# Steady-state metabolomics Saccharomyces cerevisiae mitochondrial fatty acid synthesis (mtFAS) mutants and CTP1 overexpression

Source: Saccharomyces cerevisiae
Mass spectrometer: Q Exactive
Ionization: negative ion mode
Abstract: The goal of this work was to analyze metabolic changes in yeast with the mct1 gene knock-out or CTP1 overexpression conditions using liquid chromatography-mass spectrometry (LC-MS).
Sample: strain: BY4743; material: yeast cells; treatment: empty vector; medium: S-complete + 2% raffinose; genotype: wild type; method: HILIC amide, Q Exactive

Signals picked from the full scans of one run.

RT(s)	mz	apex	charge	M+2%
399	184.010	1.7e6	-	-
400	201.026	4.4e6	-	-
400	243.081	1.6e6	1	6
400	318.029	7.7e6	-	-
400	146.083	2.0e6	-	-
400	437.214	1.5e6	1	-
400	187.010	1.5e6	-	-
400	179.083	3.1e6	-	-
401	88.041	7.1e6	-	-
402	111.020	3.5e6	-	-
403	229.119	3.7e6	1	-
403	164.064	1.9e6	-	-
404	213.088	1.5e6	-	-
404	164.079	2.5e6	-	-
404	111.020	5.1e6	-	-
404	351.133	1.4e6	1	-
405	164.065	2.7e6	-	-
405	164.066	2.1e6	-	-
405	98.025	1.8e6	-	-
405	299.092	2.2e6	1	-
405	128.072	1.6e6	-	-
405	180.067	3.5e6	-	-
405	259.987	1.9e6	-	-
406	74.025	7.3e6	-	-
406	116.051	8.2e6	-	-
406	111.020	5.2e6	-	-
406	166.076	1.4e6	1	-
406	390.144	2.1e6	-	-
407	109.041	3.1e6	-	-
407	203.073	1.5e6	-	-
407	106.041	1.5e6	-	-
408	268.999	2.6e6	1	-
408	146.926	2.3e6	-	-
408	215.129	1.8e6	-	-
408	204.080	1.7e6	-	-
408	253.005	1.7e6	-	-
409	134.865	7.9e6	-	-
409	235.015	2.0e6	-	-
409	148.925	1.5e6	-	-
409	521.160	2.4e6	-	-
409	325.026	1.9e6	-	-
409	251.997	1.9e6	-	-
409	116.036	7.0e6	-	-
409	136.863	4.5e6	-	-
409	292.015	2.4e6	1	-
410	276.145	4.4e6	1	-
410	423.089	3.2e6	1	-
410	562.168	2.2e6	1	-
410	123.057	1.5e6	-	-
410	262.093	1.4e6	-	-
410	288.060	3.6e6	1	-
410	201.088	2.9e6	-	-
410	205.089	2.1e6	-	-
410	298.002	2.0e6	-	-
410	227.140	1.5e6	-	-
410	332.146	3.1e6	1	-
410	123.902	3.0e6	-	-
410	308.010	2.9e6	-	-
410	163.062	1.9e6	-	-
410	292.130	1.4e6	-	-
410	560.170	4.1e6	-	-
410	594.155	4.1e6	-	-
410	261.109	2.4e6	1	-
411	315.120	3.2e6	1	-
411	209.049	2.1e6	-	-
411	596.153	2.0e6	1	-
411	672.177	4.2e6	1	50
411	109.041	4.0e6	-	-
411	327.085	2.1e6	1	-
411	425.086	2.0e6	-	-
411	633.232	2.0e6	1	-
411	187.109	1.6e6	-	-
411	144.031	1.4e6	-	-
411	116.929	7.2e6	-	-
411	429.154	5.6e6	1	-
411	445.128	5.6e6	-	-
411	272.997	5.2e6	1	-
411	259.018	5.0e6	-	-
411	241.008	4.7e6	1	-
411	633.166	4.0e6	1	52
411	100.934	2.6e6	-	-
411	146.046	2.0e6	-	-
411	75.009	2.0e6	-	-
411	555.144	1.8e6	-	-
411	595.158	1.8e6	-	-
411	406.117	1.7e6	-	-
411	102.020	8.8e6	-	-
411	111.020	6.4e6	1	-
411	115.921	4.6e6	-	-
411	217.119	2.6e6	-	-
411	157.062	2.6e6	-	-
411	126.020	2.5e6	-	-
411	166.079	2.3e6	-	-
411	266.082	2.1e6	-	-
411	599.181	1.8e6	1	-
411	217.083	1.8e6	-	-
411	157.077	1.6e6	-	-
412	134.895	9.9e6	-	-
412	589.160	2.7e6	1	44
412	192.067	2.6e6	-	-
412	130.082	1.9e6	-	-
412	165.069	1.9e6	-	-
412	160.096	1.7e6	-	-
412	242.003	7.1e6	-	-
412	667.183	2.2e6	1	42
412	422.029	2.2e6	1	-
412	463.092	1.9e6	-	-
412	446.132	1.8e6	-	-
412	445.092	1.7e6	-	-
412	383.097	1.4e6	-	-
412	142.066	6.0e6	1	-
412	72.009	3.3e6	-	-
412	628.171	3.3e6	1	35
412	424.081	3.1e6	-	-
413	204.080	2.7e6	-	-
413	254.924	1.9e6	-	-
413	557.171	1.8e6	-	-
413	385.070	1.6e6	-	-
413	407.172	1.4e6	-	-
413	205.090	2.8e6	-	-
413	516.165	2.8e6	1	-
413	186.056	2.6e6	-	-
413	103.056	3.1e6	-	-
414	487.175	3.0e6	-	-
414	555.176	4.3e6	1	-
414	356.159	2.0e6	-	-
414	372.133	1.7e6	-	-
414	194.950	9.2e6	-	-
414	317.148	2.0e6	-	-
414	258.949	1.6e6	-	-
414	257.950	5.3e6	1	-
414	353.014	4.6e6	-	-
414	96.009	3.5e6	-	-
414	231.077	3.1e6	-	-
414	239.940	2.3e6	-	-
414	378.024	1.9e6	-	-
415	411.107	2.7e6	-	-
415	351.086	1.9e6	-	-
415	392.092	1.8e6	-	-
415	333.122	1.4e6	-	-
415	70.030	2.6e6	-	-
415	526.186	2.3e6	-	-
415	394.091	2.0e6	-	-
415	523.187	2.2e6	1	-
415	397.091	1.6e6	-	-
415	594.186	1.4e6	-	-
415	390.097	3.8e6	1	-
415	114.033	2.8e6	-	-
416	158.023	3.6e6	-	-
416	417.035	3.0e6	-	-
416	86.025	1.4e6	-	-
416	114.020	1.1e7	-	-
416	482.181	5.7e6	-	-
416	254.956	2.7e6	-	-
416	159.030	2.7e6	-	-
416	484.176	2.2e6	-	-
416	200.986	1.5e6	-	-
417	521.192	4.9e6	-	-
417	349.034	3.6e6	-	-
417	82.030	1.6e6	-	-
418	344.040	3.0e6	-	-
418	111.020	9.2e6	-	-
418	146.046	2.8e6	-	-
418	308.050	2.3e6	-	-
418	129.044	2.1e6	-	-
418	388.045	2.7e6	-	-
418	406.110	6.5e6	-	-
418	281.112	3.4e6	-	-
418	201.113	1.7e6	-	-
419	295.034	3.3e6	-	-
419	82.030	2.3e6	-	-
419	319.043	1.6e6	-	-
419	201.042	1.6e6	-	-
419	299.963	1.6e6	-	-
419	131.085	5.5e6	-	-
419	279.060	4.2e6	-	-
419	129.033	3.2e6	-	-
419	448.122	2.7e6	-	-
419	280.952	1.7e6	-	-
420	100.934	2.7e6	-	-
420	297.086	2.7e6	-	-
420	287.052	9.9e6	1	-
420	129.044	2.0e6	-	-
420	199.970	1.8e6	-	-
420	157.051	1.7e6	-	-
420	126.020	1.6e6	-	-
420	318.048	1.5e6	-	-
420	203.088	2.2e6	-	-
420	135.030	2.1e6	-	-
421	453.190	7.0e6	-	-
421	401.095	2.7e6	-	-
421	225.966	2.0e6	-	-
421	323.104	1.5e6	-	-
421	132.094	4.6e6	-	-
421	455.188	3.3e6	-	-
421	113.061	3.5e6	-	-
421	242.003	3.1e6	-	-
421	99.926	2.3e6	-	-
421	131.085	8.7e6	-	-
421	209.950	7.1e6	-	-
421	100.934	6.2e6	-	-
421	98.025	2.0e6	-	-
421	454.192	1.8e6	-	-
421	85.066	1.7e6	-	-
422	360.107	8.3e6	1	35
422	363.107	6.9e6	-	-
422	115.040	4.7e6	-	-
422	379.118	4.2e6	-	-
422	451.194	4.1e6	-	-
422	228.960	3.0e6	-	-
422	316.046	1.4e6	-	-
422	194.906	3.1e6	-	-
422	171.067	2.2e6	-	-
422	135.895	1.7e6	-	-
422	317.102	9.8e6	-	-
422	247.094	4.7e6	-	-
422	136.892	4.4e6	-	-
422	365.102	2.5e6	-	-
422	452.189	2.3e6	-	-
423	144.046	1.5e6	-	-
423	116.921	1.4e6	-	-
423	128.040	9.6e6	1	34
423	377.123	8.8e6	-	-
423	414.246	3.4e6	1	-
423	183.041	3.0e6	-	-
423	159.086	2.3e6	-	-
423	117.929	1.8e6	-	-
423	134.865	1.6e6	-	-
424	319.097	3.6e6	-	-
424	299.138	9.1e6	-	-
424	111.020	7.4e6	-	-
424	284.167	1.9e6	-	-
424	353.078	1.9e6	-	-
424	146.966	1.6e6	-	-
424	213.013	3.3e6	-	-
424	197.093	2.4e6	-	-
425	106.041	3.8e6	-	-
425	300.141	1.9e6	-	-
425	135.032	1.4e6	-	-
425	343.172	2.0e6	-	-
425	130.139	1.7e6	-	-
426	217.119	2.0e6	-	-
426	187.109	1.9e6	-	-
426	198.075	1.7e6	-	-
428	106.041	6.2e6	-	-
433	283.088	2.3e6	1	-
435	131.085	2.1e6	-	-
435	113.025	3.4e6	-	-
435	272.099	1.4e6	-	-
435	116.929	7.5e6	-	-
435	111.020	2.6e6	-	-
436	212.091	1.9e6	-	-
438	106.041	1.8e6	-	-
438	116.929	7.3e6	-	-
439	71.014	5.0e6	-	-
439	111.020	2.0e6	-	-
439	131.095	3.4e6	1	-
440	310.151	3.0e6	-	-
440	136.892	2.4e6	-	-
440	337.040	2.1e6	-	-
441	219.078	1.0e7	1	-
441	116.929	6.8e6	-	-
441	111.020	2.1e6	-	-
442	197.093	2.9e6	-	-
442	128.031	2.0e6	-	-
442	114.020	1.7e6	-	-
442	337.089	1.5e6	1	-
442	308.050	2.8e6	1	-
442	111.020	2.1e6	1	-
443	128.030	2.6e6	-	-
443	114.039	2.0e6	-	-
444	111.020	2.4e6	-	-
444	116.929	7.7e6	-	-
444	106.041	1.8e6	-	-
445	130.040	2.5e6	-	-
446	111.020	2.5e6	-	-
447	128.032	5.5e6	-	-
447	227.140	2.2e6	1	-
448	128.032	6.1e6	-	-
448	149.047	3.4e6	1	-
449	128.031	6.2e6	-	-
449	128.031	5.1e6	-	-
449	100.041	2.7e6	-	-
449	314.147	2.1e6	1	-
450	149.047	3.8e6	-	-
450	329.111	3.6e6	1	-
450	319.077	3.0e6	-	-
450	180.060	4.1e6	-	-
450	129.033	2.3e6	-	-
450	443.190	2.2e6	-	-
450	230.047	1.4e6	-	-
450	187.073	6.4e6	-	-
450	502.066	3.2e6	1	60
450	335.051	2.3e6	-	-
450	132.868	2.0e6	-	-
450	448.107	1.9e6	1	22
450	308.106	1.5e6	-	-
450	350.124	1.5e6	-	-
450	468.115	1.4e6	1	30
451	315.042	2.2e6	-	-
451	90.028	1.9e6	-	-
451	82.030	1.5e6	-	-
451	119.035	8.0e6	-	-
451	128.031	9.9e6	-	-
451	131.035	5.9e6	-	-
451	299.068	3.8e6	-	-
452	330.103	1.5e6	-	-
453	101.025	1.0e7	-	-
453	111.020	2.9e6	-	-
453	114.028	1.4e6	-	-
453	128.031	7.3e6	-	-
453	333.006	2.8e6	-	-
453	179.063	1.9e6	-	-
454	106.041	1.5e6	-	-
454	113.036	3.3e6	-	-
454	87.009	6.0e6	-	-
454	128.042	3.8e6	-	-
454	146.046	2.0e6	-	-
454	115.921	1.7e6	-	-
454	228.960	1.7e6	-	-
455	278.981	9.6e6	-	-
455	129.033	3.4e6	-	-
455	209.950	3.0e6	-	-
455	438.125	1.4e6	-	-
455	128.021	1.4e6	-	-
455	179.063	1.5e6	-	-
455	129.043	5.7e6	1	-
455	125.025	2.7e6	1	-
455	130.040	5.2e6	-	-
455	500.657	1.8e6	2	-
456	428.098	2.0e6	1	-
456	279.060	1.1e7	1	-
456	82.030	1.7e6	-	-
456	242.960	4.0e6	-	-
456	295.034	3.4e6	-	-
456	73.029	1.8e6	-	-
456	408.090	1.7e6	-	-
456	85.030	8.6e6	-	-
456	95.014	3.4e6	-	-
456	111.020	2.8e6	-	-
456	308.106	2.1e6	-	-
459	71.016	2.0e6	-	-
461	248.078	4.6e6	1	-
461	106.041	2.0e6	-	-
462	85.030	8.0e6	-	-
462	128.042	1.4e6	-	-
463	242.052	1.4e6	-	-
463	116.929	1.0e7	-	-
463	216.036	2.2e6	1	-
464	173.093	3.4e6	1	-
464	111.020	2.6e6	-	-
465	247.094	2.0e6	1	-
465	340.125	1.1e7	1	3
465	87.009	5.0e6	-	-
465	160.062	1.5e6	1	-
466	153.067	5.2e6	1	-
467	187.109	6.9e6	1	-
467	111.020	3.6e6	-	-
467	105.020	2.6e6	-	-
468	201.026	3.7e6	-	-
470	180.073	3.0e6	-	-
471	231.099	1.4e6	-	-
471	124.008	4.9e6	-	-
471	242.960	3.7e6	-	-
471	180.060	1.8e6	-	-
472	89.028	1.6e6	-	-
473	360.130	1.1e7	-	-
474	111.020	1.1e7	-	-
474	366.109	8.4e6	-	-
474	278.981	8.3e6	-	-
474	265.044	7.2e6	-	-
474	85.030	2.0e6	-	-
474	218.023	1.5e6	-	-
474	361.134	2.0e6	-	-
474	368.108	4.3e6	-	-
474	434.167	3.9e6	-	-
475	180.059	1.8e6	-	-
475	113.025	6.2e6	-	-
475	287.052	4.3e6	-	-
475	273.109	2.8e6	-	-
475	281.018	1.5e6	-	-
476	421.079	2.2e6	-	-
476	289.070	1.7e6	1	-
476	111.020	1.0e7	-	-
476	564.184	2.3e6	-	-
476	106.041	1.6e6	-	-
476	196.062	1.6e6	-	-
477	113.025	5.4e6	-	-
477	124.012	3.3e6	-	-
477	217.992	6.4e6	-	-
477	115.921	2.6e6	-	-
477	181.064	1.6e6	-	-
477	279.992	8.4e6	-	-
478	249.981	8.0e6	-	-
478	119.051	5.0e6	1	-
478	124.012	4.1e6	-	-
478	417.060	2.9e6	-	-
478	116.075	3.5e6	-	-
478	93.035	3.4e6	1	-
478	208.062	2.1e6	-	-
